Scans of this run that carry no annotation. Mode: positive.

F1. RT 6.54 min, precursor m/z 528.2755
ProductMz;height
110.073;100
111.076;27
132.108;34
297.151;31
306.116;30
328.133;22
383.694;21
385.679;24
388.262;21
437.242;30

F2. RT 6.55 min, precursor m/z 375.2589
ProductMz;height
99.075;21
255.158;21
274.950;24
285.257;20
291.109;20
296.116;100
297.114;35
305.069;21
315.178;19
316.215;26

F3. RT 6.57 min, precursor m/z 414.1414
ProductMz;height
100.005;6
122.061;4
124.999;19
139.015;5
182.036;5
269.060;11
270.077;5
321.007;5
366.184;100
367.198;8

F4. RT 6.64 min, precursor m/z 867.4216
ProductMz;height
185.091;26
300.033;22
315.074;34
358.997;22
374.207;24
418.223;25
426.762;24
577.041;100
578.023;30
683.333;25

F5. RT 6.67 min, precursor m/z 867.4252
ProductMz;height
102.065;34
110.061;46
315.092;76
374.019;51
470.219;31
577.038;100
578.037;45
579.022;36
617.265;27
770.678;35

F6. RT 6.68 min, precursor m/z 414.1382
ProductMz;height
109.088;12
112.017;19
113.989;14
125.002;30
126.013;12
127.008;16
269.075;36
285.004;22
366.180;100
367.180;31

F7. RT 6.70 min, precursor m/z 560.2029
ProductMz;height
112.020;19
125.002;37
253.089;12
279.030;16
326.056;57
327.047;28
384.173;57
385.181;23
398.041;15
560.205;100

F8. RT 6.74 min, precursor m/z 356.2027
ProductMz;height
94.047;24
95.045;17
107.082;100
278.974;18
295.217;24
305.197;31
311.002;20
318.072;23
319.961;18
321.134;31

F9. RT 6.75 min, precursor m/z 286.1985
ProductMz;height
85.026;8
97.060;6
110.061;6
120.079;8
127.016;6
159.045;6
227.135;6
251.225;8
257.101;7
286.201;100

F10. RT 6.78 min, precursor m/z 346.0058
ProductMz;height
93.066;10
97.074;18
109.067;10
110.971;10
111.088;23
112.098;100
137.136;11
258.022;29
302.019;87
303.034;16

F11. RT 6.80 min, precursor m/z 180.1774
ProductMz;height
91.052;22
105.071;27
107.083;100
120.036;20
163.176;16

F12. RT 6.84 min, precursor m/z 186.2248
ProductMz;height
74.958;10
97.021;6
99.055;6
116.962;14
128.150;20
130.155;100

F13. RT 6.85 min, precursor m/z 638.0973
ProductMz;height
132.065;21
293.096;100
294.099;12

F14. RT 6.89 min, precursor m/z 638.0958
ProductMz;height
114.050;8
129.105;5
132.067;15
160.067;13
293.098;100
294.100;14
348.874;5
396.034;7
412.274;5
434.855;5

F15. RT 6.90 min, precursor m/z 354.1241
ProductMz;height
112.101;3
118.076;3
253.086;6
279.096;7
300.992;2
305.148;2
309.125;2
317.074;2
326.951;3
354.128;100

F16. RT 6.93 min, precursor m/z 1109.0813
ProductMz;height
277.030;9
293.104;7
324.060;15
325.080;5
368.047;11
396.048;20
555.050;100
556.044;22
557.053;16

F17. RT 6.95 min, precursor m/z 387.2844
ProductMz;height
97.060;100
101.050;40
109.070;94
111.096;37
112.087;36
124.999;35
271.191;40
307.956;37
336.025;34
355.012;73

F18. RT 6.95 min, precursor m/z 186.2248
ProductMz;height
128.140;8
130.158;100
131.160;11
186.223;22

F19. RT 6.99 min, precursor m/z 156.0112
ProductMz;height
57.078;6
63.534;100
112.034;21

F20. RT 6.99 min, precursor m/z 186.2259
ProductMz;height
128.141;9
130.158;100
131.164;10
186.225;23

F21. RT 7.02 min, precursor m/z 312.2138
ProductMz;height
95.081;3
105.068;7
108.110;4
115.049;3
123.108;9
141.032;3
253.125;5
277.022;3
310.197;8
312.213;100

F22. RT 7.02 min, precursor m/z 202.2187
ProductMz;height
91.089;11
99.890;4
100.108;36
101.106;4
142.158;100
143.167;17
147.811;9

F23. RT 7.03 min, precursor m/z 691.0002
ProductMz;height
110.065;27
113.099;35
315.076;37
389.039;32
396.022;32
447.200;28
511.195;28
603.029;35
604.035;32
647.022;100

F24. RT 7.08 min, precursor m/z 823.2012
ProductMz;height
102.049;62
120.078;77
129.097;40
136.076;58
285.157;56
296.171;38
308.684;39
357.723;100
358.223;69
427.238;44

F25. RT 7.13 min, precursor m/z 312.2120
ProductMz;height
95.082;30
105.070;37
107.908;11
123.117;37
124.015;19
277.167;15
293.716;17
298.358;24
309.873;22
310.197;100

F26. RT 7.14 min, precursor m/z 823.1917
ProductMz;height
110.058;80
113.093;50
252.198;46
272.160;75
315.091;100
333.013;45
357.735;63
383.255;74
459.278;50
786.419;46

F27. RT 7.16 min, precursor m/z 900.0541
ProductMz;height
291.991;28
325.060;26
396.043;70
398.058;29
423.964;25
458.935;30
555.058;100
557.036;48
577.058;26
609.982;27

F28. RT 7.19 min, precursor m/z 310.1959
ProductMz;height
109.074;100
121.095;70
264.144;70
273.774;22
291.193;52
292.284;80
293.286;39
294.105;52

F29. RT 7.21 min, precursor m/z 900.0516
ProductMz;height
120.074;40
288.053;32
326.059;43
393.138;28
397.041;65
398.068;29
556.061;41
557.052;100
711.916;35
743.023;29

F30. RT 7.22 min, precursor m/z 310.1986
ProductMz;height
91.045;7
105.064;6
108.089;6
109.119;8
111.062;8
119.083;6
121.072;6
131.085;7
252.100;6
310.200;100

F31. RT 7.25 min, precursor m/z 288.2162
ProductMz;height
89.027;10
95.077;14
107.031;7
110.052;11
119.079;9
123.111;13
128.049;7
129.074;12
286.189;11
288.214;100

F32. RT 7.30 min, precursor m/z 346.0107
ProductMz;height
97.073;77
98.080;11
99.090;20
112.097;100
112.989;10
113.096;10
114.935;20
148.982;10
258.015;13
302.013;69

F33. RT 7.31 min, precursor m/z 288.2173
ProductMz;height
100.011;100
127.025;98
147.070;26
272.041;74
285.739;17

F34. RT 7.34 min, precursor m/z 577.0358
ProductMz;height
330.039;83
331.044;16
343.088;21
346.051;29
374.042;100
375.044;49
393.038;18
469.769;20
533.062;19
577.033;27

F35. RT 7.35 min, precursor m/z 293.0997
ProductMz;height
97.074;23
102.044;9
103.037;12
113.990;5
114.056;32
132.067;100
133.855;6
145.054;6
160.072;46
161.069;9

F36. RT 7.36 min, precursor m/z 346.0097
ProductMz;height
85.959;7
97.069;17
111.091;31
112.095;40
112.987;7
133.007;7
148.977;7
258.034;13
302.018;100
303.030;16

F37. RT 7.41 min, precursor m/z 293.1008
ProductMz;height
102.051;47
107.072;10
114.053;83
116.072;9
131.993;10
132.068;96
133.059;22
160.059;100
161.057;9
293.102;54

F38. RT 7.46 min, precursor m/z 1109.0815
ProductMz;height
296.062;4
308.067;5
324.057;15
325.056;4
368.048;5
396.048;13
397.047;5
555.052;100
556.056;23
557.053;23

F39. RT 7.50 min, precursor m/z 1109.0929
ProductMz;height
277.036;5
293.091;5
324.059;15
368.042;4
396.042;29
555.055;100
556.064;25
557.053;19

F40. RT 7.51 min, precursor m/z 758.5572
ProductMz;height
110.063;7
124.997;7
129.106;5
184.084;4
293.101;16
315.082;14
347.012;9
414.050;6
666.896;5
758.567;100

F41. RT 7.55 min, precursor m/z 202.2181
ProductMz;height
96.930;19
98.085;14
100.106;57
101.121;17
120.096;17
132.978;7
133.146;6
142.158;100
144.094;4

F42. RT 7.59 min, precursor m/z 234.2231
ProductMz;height
91.045;21
105.059;12
106.059;100
107.047;27
120.077;16
121.089;62
134.094;24
136.139;18
148.108;99
234.223;53

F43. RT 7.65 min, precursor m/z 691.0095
ProductMz;height
116.069;31
293.095;56
294.176;27
315.022;28
332.009;30
346.017;85
364.956;31
549.487;86
603.001;35
647.028;100

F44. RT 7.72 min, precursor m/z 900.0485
ProductMz;height
120.083;49
129.098;100
144.081;42
357.185;47
396.040;47
439.220;66
450.974;45
491.751;47
556.054;50
742.006;50

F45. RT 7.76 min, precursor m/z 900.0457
ProductMz;height
120.078;73
129.109;38
365.180;42
396.037;100
462.216;39
555.041;58
556.073;47
557.055;50
693.839;43
705.577;40

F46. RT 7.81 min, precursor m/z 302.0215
ProductMz;height
108.113;13
112.094;22
115.049;18
167.082;24
248.122;23
256.119;15
267.106;34
284.106;29
285.121;100
299.171;24

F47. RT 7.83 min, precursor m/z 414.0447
ProductMz;height
124.012;45
124.999;100
126.041;40
127.021;34
278.014;31
285.016;56
292.083;60
293.018;42
352.155;32
383.688;39

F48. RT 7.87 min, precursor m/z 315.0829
ProductMz;height
105.058;4
155.146;5
168.107;5
270.120;6
273.876;4
285.999;6
287.132;5
297.097;5
302.107;5
315.084;100

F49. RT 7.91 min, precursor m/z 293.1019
ProductMz;height
101.042;10
114.053;11
115.052;12
115.956;14
132.060;100
160.058;32
162.970;12
201.890;12
275.129;12
293.103;18

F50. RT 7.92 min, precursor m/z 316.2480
ProductMz;height
91.044;2
105.061;3
133.108;3
257.152;4
258.186;4
263.152;2
270.144;2
289.054;2
299.095;2
316.249;100

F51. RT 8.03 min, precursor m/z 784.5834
ProductMz;height
110.093;10
126.093;9
166.095;8
274.133;8
284.119;8
324.003;11
356.200;11
555.031;9
560.559;9
784.581;100

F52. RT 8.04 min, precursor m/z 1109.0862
ProductMz;height
324.057;24
325.058;6
326.058;6
352.048;5
396.046;22
555.054;100
556.055;29
557.058;12
558.048;4
579.033;5

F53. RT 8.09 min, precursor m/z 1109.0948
ProductMz;height
277.037;6
324.062;18
366.135;4
396.044;14
397.041;7
555.049;100
556.049;19
557.053;13
558.041;4

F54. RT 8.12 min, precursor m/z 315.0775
ProductMz;height
258.075;7
276.991;4
315.081;100

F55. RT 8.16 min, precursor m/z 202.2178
ProductMz;height
98.096;26
100.126;48
102.094;20
103.078;6
142.160;100
143.152;42
146.167;12

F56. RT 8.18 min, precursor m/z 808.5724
ProductMz;height
283.166;81
315.085;81
412.181;96
467.153;77
498.197;100
546.432;73
552.466;92
668.987;75
696.970;96
731.658;87

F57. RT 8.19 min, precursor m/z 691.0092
ProductMz;height
293.116;15
346.003;16
462.063;17
464.279;14
549.484;100
550.477;27
551.489;23
585.018;14
603.057;14
647.034;31

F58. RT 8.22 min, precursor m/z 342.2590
ProductMz;height
96.088;5
104.040;5
116.090;5
133.098;4
283.186;17
300.028;12
308.251;5
312.665;5
325.256;19
342.261;100

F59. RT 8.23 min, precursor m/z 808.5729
ProductMz;height
117.089;32
120.077;32
324.057;32
344.153;34
382.021;32
523.003;35
547.359;31
564.222;37
712.990;47
808.585;100

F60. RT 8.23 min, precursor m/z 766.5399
ProductMz;height
324.050;9
341.302;10
624.498;7
625.510;100
626.518;33
627.533;59
627.740;8
628.533;15
629.590;7
766.542;20

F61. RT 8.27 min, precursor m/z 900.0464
ProductMz;height
151.024;39
315.027;36
331.909;42
346.007;42
352.062;45
375.060;36
396.046;59
555.052;100
557.049;47
777.961;44

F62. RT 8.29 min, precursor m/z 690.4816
ProductMz;height
99.090;16
124.992;25
184.071;16
346.004;24
367.989;19
549.478;100
550.479;40
599.016;20
632.010;15
647.028;28

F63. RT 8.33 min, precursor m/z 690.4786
ProductMz;height
98.992;10
109.099;14
132.062;9
346.005;10
549.481;72
550.488;14
589.012;9
647.010;13
688.496;11
690.479;100

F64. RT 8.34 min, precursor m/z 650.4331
ProductMz;height
294.050;9
324.042;15
346.010;9
385.228;9
386.961;11
468.016;11
532.997;10
607.033;10
607.951;11
650.428;100

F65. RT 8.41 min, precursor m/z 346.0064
ProductMz;height
95.058;9
97.072;52
111.098;18
112.099;46
258.020;29
286.209;11
302.015;100
303.018;10
326.249;12
344.281;68

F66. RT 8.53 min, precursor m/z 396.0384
ProductMz;height
120.044;31
258.010;32
262.069;31
300.020;38
302.026;71
317.262;40
337.053;33
345.987;27
377.294;60
379.313;100

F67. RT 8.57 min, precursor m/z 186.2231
ProductMz;height
95.045;9
112.055;10
130.159;100
131.167;19

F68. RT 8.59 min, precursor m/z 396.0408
ProductMz;height
102.056;55
126.974;56
127.995;72
134.097;47
267.128;100
273.139;46
319.173;42
377.253;95
378.302;55
379.288;69

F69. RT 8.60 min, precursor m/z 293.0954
ProductMz;height
101.041;54
102.045;51
105.065;37
114.069;86
115.056;38
115.956;54
129.053;56
132.068;100
160.059;82
160.116;42

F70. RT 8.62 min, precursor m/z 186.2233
ProductMz;height
116.975;16
128.137;26
130.158;100
130.846;6
131.159;26
186.223;74

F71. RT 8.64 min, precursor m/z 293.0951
ProductMz;height
95.084;24
102.056;73
114.058;36
115.058;7
115.962;22
132.068;100
141.062;37
145.983;25
160.097;33
250.933;77

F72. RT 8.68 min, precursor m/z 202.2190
ProductMz;height
100.108;65
103.068;14
129.139;9
133.957;12
142.156;100
143.157;25
146.153;13
155.975;14

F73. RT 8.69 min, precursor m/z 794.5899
ProductMz;height
123.115;62
124.059;99
189.782;73
269.235;61
450.278;61
649.952;74
653.532;94
655.555;100
656.585;65
734.994;76

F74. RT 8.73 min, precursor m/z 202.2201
ProductMz;height
100.108;39
101.109;11
126.009;9
142.158;100
143.173;11

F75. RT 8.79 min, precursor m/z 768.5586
ProductMz;height
105.072;5
131.086;5
339.286;6
625.509;100
626.513;56
626.694;5
627.527;90
628.540;35
629.530;19
766.543;18

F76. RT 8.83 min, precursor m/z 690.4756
ProductMz;height
124.996;7
313.280;6
335.194;4
367.985;6
549.481;90
550.488;15
603.035;5
647.033;9
688.436;5
690.468;100

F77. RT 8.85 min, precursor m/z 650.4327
ProductMz;height
104.101;4
124.992;6
125.036;5
184.063;5
305.208;4
511.362;4
554.167;4
610.995;4
648.433;4
650.428;100

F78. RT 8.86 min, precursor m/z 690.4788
ProductMz;height
98.982;7
109.095;9
124.996;8
282.276;7
346.009;9
434.008;6
549.485;100
550.486;41
551.522;11
647.016;19

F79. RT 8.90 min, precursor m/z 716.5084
ProductMz;height
121.101;4
184.086;5
436.275;5
575.497;100
576.505;30
577.519;82
578.518;34
670.022;4
716.499;38

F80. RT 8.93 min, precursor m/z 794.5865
ProductMz;height
112.097;18
117.062;17
184.076;38
341.312;21
468.305;23
488.234;17
653.538;72
654.547;100
655.560;43
734.866;17

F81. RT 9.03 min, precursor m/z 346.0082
ProductMz;height
97.071;15
98.079;16
99.086;19
109.080;12
111.094;22
112.093;54
258.026;33
302.022;100
303.010;19
346.012;21

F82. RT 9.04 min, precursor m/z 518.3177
ProductMz;height
104.109;26
125.002;17
335.259;4
346.246;3
432.950;3
457.218;4
500.315;17
501.306;4
502.327;3
518.323;100

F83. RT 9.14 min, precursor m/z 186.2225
ProductMz;height
107.071;4
128.139;17
130.167;85
131.174;33
186.219;100

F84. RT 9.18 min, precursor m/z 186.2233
ProductMz;height
108.050;8
129.139;10
130.039;5
130.155;100
131.176;9
144.164;10

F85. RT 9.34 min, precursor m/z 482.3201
ProductMz;height
98.979;3
104.105;30
124.999;9
283.168;2
299.261;4
339.296;3
341.276;4
464.316;15
465.298;3
482.323;100

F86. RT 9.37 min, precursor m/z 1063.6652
ProductMz;height
104.106;95
502.323;9
520.340;87
521.343;23
526.333;16
542.321;6
544.337;87
545.342;29
546.359;7
1063.674;100

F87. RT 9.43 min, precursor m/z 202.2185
ProductMz;height
98.087;11
100.106;100
101.107;7
128.141;9
142.159;96
143.164;8
146.149;11
156.008;8

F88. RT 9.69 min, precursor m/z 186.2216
ProductMz;height
84.936;16
129.143;16
130.088;8
130.160;100
155.965;19

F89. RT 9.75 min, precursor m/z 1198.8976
ProductMz;height
104.106;23
184.077;20
478.318;5
496.340;100
497.343;24
685.560;5
703.576;19
704.565;11
705.565;4
1198.904;88

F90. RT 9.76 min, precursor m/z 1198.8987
ProductMz;height
104.104;21
184.073;20
478.326;7
496.337;100
497.345;20
498.334;4
518.333;4
703.570;15
704.572;9
1198.906;96

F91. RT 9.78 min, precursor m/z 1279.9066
ProductMz;height
104.105;14
184.077;5
496.337;100
497.339;25
782.566;9
784.581;45
785.591;17
786.591;5
1277.894;8
1279.916;33

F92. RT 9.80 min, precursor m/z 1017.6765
ProductMz;height
104.105;47
478.345;13
479.322;10
496.335;100
497.346;31
498.326;9
518.334;16
522.361;40
523.347;13
725.542;7

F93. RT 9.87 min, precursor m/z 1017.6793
ProductMz;height
104.104;91
105.108;6
478.322;12
496.340;52
497.345;14
504.341;9
522.352;65
523.357;26
524.347;5
1017.681;100

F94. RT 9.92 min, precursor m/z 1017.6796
ProductMz;height
104.105;92
478.332;7
496.337;72
497.341;18
498.332;8
504.342;13
505.331;9
522.355;67
523.361;31
1017.687;100

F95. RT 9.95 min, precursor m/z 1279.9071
ProductMz;height
104.105;21
496.338;34
497.345;8
522.354;100
523.356;28
758.566;73
759.563;37
760.582;9
784.591;13
1279.908;63

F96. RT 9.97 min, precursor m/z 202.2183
ProductMz;height
98.082;8
100.108;73
101.115;11
102.114;6
129.159;9
141.995;5
142.157;100

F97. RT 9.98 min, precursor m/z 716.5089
ProductMz;height
184.071;6
454.290;4
575.498;100
576.506;39
577.523;33
578.515;6

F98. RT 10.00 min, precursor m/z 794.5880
ProductMz;height
105.057;17
109.095;15
125.000;15
335.090;16
653.542;100
654.563;79
655.550;62
656.561;43
735.430;16
780.537;20

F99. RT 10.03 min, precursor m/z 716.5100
ProductMz;height
184.070;4
575.502;100
576.504;44
577.513;29
578.524;6
714.478;6

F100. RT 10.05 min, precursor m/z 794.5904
ProductMz;height
98.978;4
104.108;8
184.075;16
185.068;5
652.542;5
653.542;12
654.531;17
655.574;11
751.485;4
794.588;100

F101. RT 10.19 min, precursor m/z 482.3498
ProductMz;height
98.984;3
104.105;41
125.001;6
310.311;6
341.304;57
342.309;9
480.346;7
482.356;100

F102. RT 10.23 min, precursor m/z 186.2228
ProductMz;height
98.984;10
109.097;8
112.095;6
128.140;27
130.160;100
131.158;29

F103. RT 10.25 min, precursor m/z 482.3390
ProductMz;height
98.980;12
104.104;32
105.106;5
124.996;12
310.310;9
341.303;100
342.311;18

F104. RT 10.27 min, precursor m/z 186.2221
ProductMz;height
108.521;5
130.157;100
130.398;11
132.181;6

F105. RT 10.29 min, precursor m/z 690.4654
ProductMz;height
125.000;13
184.069;10
345.097;3
346.040;4
503.324;6
549.492;13
551.496;4
675.417;3
688.479;12
690.467;100

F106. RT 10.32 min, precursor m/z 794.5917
ProductMz;height
104.106;5
124.998;7
184.076;13
653.547;17
654.566;4
655.563;13
656.555;9
738.823;3
780.527;4
794.598;100

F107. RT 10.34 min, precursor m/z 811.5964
ProductMz;height
124.998;21
184.066;18
333.763;21
336.356;13
355.221;16
500.397;14
648.435;14
650.413;13
771.486;13
811.606;100

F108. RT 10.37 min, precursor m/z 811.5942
ProductMz;height
98.978;12
104.106;11
111.040;12
184.082;21
307.117;12
391.688;15
552.404;10
572.313;11
614.610;11
811.600;100

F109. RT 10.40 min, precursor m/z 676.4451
ProductMz;height
98.987;6
104.106;12
125.000;32
184.069;15
395.189;6
533.445;6
592.391;6
660.424;8
673.530;29
674.444;100

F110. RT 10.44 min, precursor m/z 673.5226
ProductMz;height
104.109;16
109.094;10
124.998;23
184.062;28
280.135;8
394.203;8
480.281;7
613.364;11
655.511;15
673.519;100

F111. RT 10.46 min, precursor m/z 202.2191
ProductMz;height
98.088;5
100.108;80
128.122;9
129.159;7
142.159;100
143.174;7
185.212;5
202.217;13

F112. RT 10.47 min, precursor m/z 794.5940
ProductMz;height
104.103;11
124.989;9
184.066;10
653.541;6
654.536;9
655.572;16
656.556;7
762.476;6
780.547;8
794.592;100

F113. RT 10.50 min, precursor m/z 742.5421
ProductMz;height
184.071;13
599.486;12
600.506;12
601.516;100
602.522;48
603.533;60
604.537;16
739.486;9
740.492;36
742.548;68

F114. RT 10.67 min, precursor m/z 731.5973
ProductMz;height
104.105;6
124.998;24
184.080;10
527.394;2
589.525;4
591.547;2
713.580;3
728.510;6
729.587;37
731.593;100

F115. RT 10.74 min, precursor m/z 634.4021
ProductMz;height
98.977;10
104.105;6
124.994;18
184.073;17
464.731;3
491.372;7
492.416;6
493.380;5
619.391;17
634.410;100

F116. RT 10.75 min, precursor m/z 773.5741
ProductMz;height
95.073;5
124.995;9
385.285;17
392.295;9
681.971;6
747.071;6
756.545;46
757.551;33
758.557;8
773.573;100

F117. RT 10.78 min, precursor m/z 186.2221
ProductMz;height
113.080;5
130.153;100
164.474;14

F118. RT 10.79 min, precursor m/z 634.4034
ProductMz;height
104.097;5
123.119;3
125.000;13
294.206;3
337.277;6
342.005;3
493.378;8
619.393;3
632.370;7
634.411;100

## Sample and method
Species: Homo sapiens
Mass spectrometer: micrOTOF-Q II
Dataset: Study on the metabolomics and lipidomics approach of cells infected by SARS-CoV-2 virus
